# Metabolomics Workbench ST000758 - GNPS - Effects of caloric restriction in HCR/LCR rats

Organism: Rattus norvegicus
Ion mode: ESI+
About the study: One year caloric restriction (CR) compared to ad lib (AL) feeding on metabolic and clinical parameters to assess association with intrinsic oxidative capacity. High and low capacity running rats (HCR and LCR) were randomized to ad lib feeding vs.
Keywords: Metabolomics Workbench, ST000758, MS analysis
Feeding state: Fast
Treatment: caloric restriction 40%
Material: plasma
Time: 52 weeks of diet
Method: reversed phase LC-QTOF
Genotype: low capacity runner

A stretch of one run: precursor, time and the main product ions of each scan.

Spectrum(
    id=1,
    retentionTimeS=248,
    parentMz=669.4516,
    moz=[219.174, 279.094, 279.116, 279.187, 525.030, 596.364, 596.387, 616.168, 652.471, 669.446],
    abundance=[100, 48, 7, 18, 6, 21, 14, 7, 7, 39]
)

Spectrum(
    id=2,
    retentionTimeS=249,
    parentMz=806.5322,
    moz=[184.073, 788.523, 806.535],
    abundance=[14, 27, 100]
)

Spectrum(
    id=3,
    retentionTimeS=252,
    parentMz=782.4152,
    moz=[184.072, 367.335, 383.331, 593.517, 723.434, 747.526, 764.541, 765.431, 765.523, 782.410],
    abundance=[20, 2, 12, 2, 3, 5, 14, 2, 3, 100]
)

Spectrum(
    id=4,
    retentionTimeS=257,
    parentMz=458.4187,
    moz=[88.114, 165.090, 173.040, 285.165, 351.184, 398.296, 428.768, 441.336, 441.357, 458.413],
    abundance=[100, 13, 19, 20, 19, 82, 16, 11, 38, 39]
)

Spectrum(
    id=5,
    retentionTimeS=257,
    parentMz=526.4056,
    moz=[89.061, 133.065, 133.088, 177.091, 327.186, 327.221, 509.412, 526.412],
    abundance=[3, 12, 3, 70, 27, 3, 6, 100]
)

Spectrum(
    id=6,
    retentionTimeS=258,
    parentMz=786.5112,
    moz=[59.063, 184.073, 367.332, 379.210, 383.326, 733.533, 751.537, 768.551, 769.470, 786.519],
    abundance=[4, 15, 5, 6, 5, 2, 2, 33, 2, 100]
)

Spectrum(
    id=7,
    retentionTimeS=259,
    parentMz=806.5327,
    moz=[184.073, 788.522, 806.532],
    abundance=[16, 37, 100]
)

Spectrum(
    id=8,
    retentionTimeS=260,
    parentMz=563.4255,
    moz=[195.082, 271.250, 317.176, 369.347, 370.356, 479.338, 501.319, 546.412, 546.438, 563.422],
    abundance=[18, 5, 10, 31, 85, 5, 5, 27, 9, 100]
)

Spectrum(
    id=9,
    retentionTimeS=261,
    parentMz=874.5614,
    moz=[184.073, 753.440, 812.505, 816.574, 838.523, 856.551, 874.559],
    abundance=[9, 1, 13, 1, 1, 15, 100]
)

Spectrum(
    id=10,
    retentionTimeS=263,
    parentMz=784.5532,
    moz=[184.073, 367.337, 369.352, 383.328, 731.517, 749.529, 756.549, 766.537, 767.539, 784.554],
    abundance=[19, 6, 6, 12, 3, 2, 8, 52, 6, 100]
)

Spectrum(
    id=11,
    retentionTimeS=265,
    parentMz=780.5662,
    moz=[184.073, 383.327, 573.486, 579.485, 579.513, 597.502, 721.492, 762.543, 780.565],
    abundance=[3, 1, 1, 1, 1, 12, 13, 2, 100]
)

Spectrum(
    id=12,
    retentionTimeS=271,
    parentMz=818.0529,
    moz=[184.072, 185.075, 463.379, 678.472, 713.613, 718.500, 757.579, 757.661, 799.568, 800.579],
    abundance=[100, 6, 5, 13, 6, 15, 6, 8, 4, 31]
)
